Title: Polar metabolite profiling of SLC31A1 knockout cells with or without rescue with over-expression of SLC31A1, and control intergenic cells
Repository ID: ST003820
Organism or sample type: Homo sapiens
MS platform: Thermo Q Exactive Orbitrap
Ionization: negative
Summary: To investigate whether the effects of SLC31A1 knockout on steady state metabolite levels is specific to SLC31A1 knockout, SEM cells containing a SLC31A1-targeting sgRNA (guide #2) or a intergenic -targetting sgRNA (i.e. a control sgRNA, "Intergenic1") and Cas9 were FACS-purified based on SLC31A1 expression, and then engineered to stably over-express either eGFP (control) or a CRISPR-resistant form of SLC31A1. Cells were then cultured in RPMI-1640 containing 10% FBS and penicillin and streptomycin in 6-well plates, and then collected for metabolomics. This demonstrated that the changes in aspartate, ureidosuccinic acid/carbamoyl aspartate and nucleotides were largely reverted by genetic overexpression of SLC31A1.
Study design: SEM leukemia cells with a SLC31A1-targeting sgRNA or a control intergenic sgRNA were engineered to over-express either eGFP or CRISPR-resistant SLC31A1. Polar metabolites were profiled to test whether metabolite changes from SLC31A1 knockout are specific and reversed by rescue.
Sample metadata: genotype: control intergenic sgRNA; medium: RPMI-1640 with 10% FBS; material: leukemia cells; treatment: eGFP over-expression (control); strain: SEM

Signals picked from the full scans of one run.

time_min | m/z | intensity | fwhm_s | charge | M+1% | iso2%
17.78 | 314.919 | 3.5e5 | 19 | - | - | -
17.78 | 412.886 | 3.1e5 | 21 | - | - | -
17.78 | 269.958 | 3.1e5 | 17 | - | - | -
17.78 | 168.961 | 2.9e5 | 11 | - | - | -
17.78 | 253.932 | 2.8e5 | 13 | - | - | -
17.78 | 634.296 | 2.8e5 | 5 | - | - | -
17.81 | 295.907 | 2.2e6 | 27 | - | - | -
17.81 | 277.925 | 1.4e6 | 25 | - | - | -
17.81 | 134.973 | 1.4e6 | 32 | - | - | -
17.81 | 438.929 | 9.8e5 | 29 | 1 | 26 | -
17.81 | 204.970 | 8.8e5 | 27 | - | - | -
17.81 | 826.731 | 8.7e5 | 21 | - | - | -
17.81 | 825.227 | 8.3e5 | 14 | - | - | -
17.81 | 772.746 | 6.6e5 | 17 | - | - | -
17.81 | 372.957 | 6.6e5 | 30 | - | - | -
17.81 | 228.916 | 6.0e5 | 5 | - | - | -
17.81 | 227.966 | 4.8e5 | 8 | - | - | -
17.81 | 101.989 | 4.1e5 | 38 | - | - | -
17.81 | 207.953 | 4.0e5 | 13 | - | - | -
17.81 | 182.923 | 3.7e5 | 19 | - | - | -
17.81 | 271.938 | 3.3e5 | 14 | - | - | -
17.81 | 165.973 | 3.3e5 | 11 | - | - | -
17.81 | 103.412 | 2.8e5 | 21 | - | - | -
17.82 | 579.811 | 1.2e6 | 16 | 1 | 24 | -
17.83 | 484.851 | 1.8e6 | 23 | - | - | -
17.83 | 547.829 | 1.7e6 | 21 | - | - | -
17.83 | 560.317 | 1.0e6 | 16 | - | - | -
17.83 | 190.944 | 7.2e5 | 27 | - | - | -
17.83 | 983.671 | 7.1e5 | 17 | - | - | -
17.83 | 626.811 | 7.0e5 | 20 | - | - | -
17.83 | 683.440 | 7.0e5 | 4 | - | - | -
17.83 | 878.209 | 6.6e5 | 19 | - | - | -
17.83 | 242.945 | 6.0e5 | 21 | - | - | -
17.83 | 389.877 | 5.3e5 | 14 | - | - | -
17.83 | 313.918 | 5.2e5 | 24 | - | - | -
17.83 | 932.695 | 5.1e5 | 19 | - | - | -
17.83 | 434.856 | 3.5e5 | 19 | - | - | -
17.83 | 351.890 | 3.3e5 | 8 | - | - | -
17.83 | 574.820 | 3.3e5 | 19 | - | - | -
17.83 | 540.821 | 3.0e5 | 13 | - | - | -
17.83 | 363.886 | 2.7e5 | 22 | - | - | -
17.85 | 256.927 | 1.2e6 | 27 | - | - | -
17.85 | 362.891 | 1.1e6 | 26 | - | - | -
17.85 | 286.891 | 7.0e5 | 27 | - | - | -
17.86 | 401.370 | 3.3e6 | 21 | 1 | 8 | -
17.86 | 402.872 | 2.6e6 | 23 | - | - | -
17.86 | 825.729 | 2.1e6 | 21 | - | - | -
17.86 | 633.295 | 1.6e6 | 17 | 2 | 66 | -
17.86 | 190.955 | 1.6e6 | 30 | - | - | -
17.86 | 950.686 | 1.4e6 | 17 | - | - | -
17.86 | 613.299 | 1.4e6 | 17 | - | - | -
17.86 | 162.953 | 1.3e6 | 13 | - | - | -
17.86 | 124.001 | 1.1e6 | 13 | - | - | -
17.86 | 789.404 | 1.1e6 | 10 | - | - | -
17.86 | 860.047 | 1.1e6 | 13 | - | - | -
17.86 | 189.943 | 1.0e6 | 30 | - | - | -
17.86 | 614.801 | 1.0e6 | 22 | 1 | 14 | -
17.86 | 296.908 | 9.9e5 | 28 | - | - | -
17.86 | 508.835 | 9.0e5 | 20 | 1 | 17 | -
17.86 | 400.896 | 7.9e5 | 27 | - | - | -
17.86 | 767.413 | 7.4e5 | 14 | - | - | -
17.86 | 334.917 | 6.9e5 | 25 | - | - | -
17.86 | 222.927 | 6.8e5 | 22 | - | - | -
17.86 | 162.970 | 6.1e5 | 6 | - | - | -
17.86 | 228.947 | 6.1e5 | 28 | - | - | -
17.86 | 931.191 | 5.4e5 | 11 | - | - | -
17.86 | 484.868 | 5.3e5 | 9 | - | - | -
17.86 | 124.972 | 5.2e5 | 33 | - | - | -
17.86 | 167.961 | 5.1e5 | 29 | - | - | -
17.86 | 259.984 | 5.0e5 | 28 | - | - | -
17.86 | 489.854 | 4.7e5 | 19 | - | - | -
17.86 | 944.019 | 4.4e5 | 16 | - | - | -
17.86 | 100.002 | 4.4e5 | 24 | - | - | -
17.86 | 384.876 | 4.3e5 | 21 | - | - | -
17.86 | 454.352 | 4.0e5 | 15 | - | - | -
17.86 | 334.923 | 3.9e5 | 13 | - | - | -
17.86 | 103.413 | 3.8e5 | 14 | - | - | -
17.86 | 187.960 | 3.6e5 | 25 | - | - | -
17.86 | 315.401 | 3.1e5 | 4 | - | - | -
17.86 | 227.948 | 2.9e5 | 10 | - | - | -
17.86 | 161.976 | 2.9e5 | 8 | - | - | -
17.86 | 288.888 | 2.8e5 | 18 | - | - | -
17.86 | 498.820 | 2.8e5 | 17 | - | - | -
17.88 | 453.850 | 3.1e6 | 20 | - | - | -
17.88 | 269.928 | 1.8e6 | 27 | - | - | -
17.88 | 416.900 | 4.1e5 | 13 | - | - | -
17.88 | 368.384 | 3.2e6 | 21 | 2 | 65 | -
17.88 | 348.387 | 3.0e6 | 21 | - | - | -
17.88 | 336.901 | 2.8e6 | 24 | - | - | -
17.88 | 314.900 | 2.7e6 | 21 | - | - | -
17.88 | 272.922 | 2.1e6 | 25 | - | - | -
17.88 | 739.260 | 1.3e6 | 17 | - | - | -
17.88 | 156.955 | 1.1e6 | 21 | - | - | -
17.88 | 802.739 | 1.1e6 | 19 | - | - | -
17.88 | 468.856 | 7.9e5 | 22 | - | - | -
17.88 | 402.884 | 7.5e5 | 24 | - | - | -
17.88 | 705.772 | 7.1e5 | 16 | - | - | -
17.88 | 392.855 | 6.2e5 | 16 | - | - | -
17.88 | 898.205 | 6.1e5 | 16 | - | - | -
17.88 | 310.935 | 5.7e5 | 24 | - | - | -
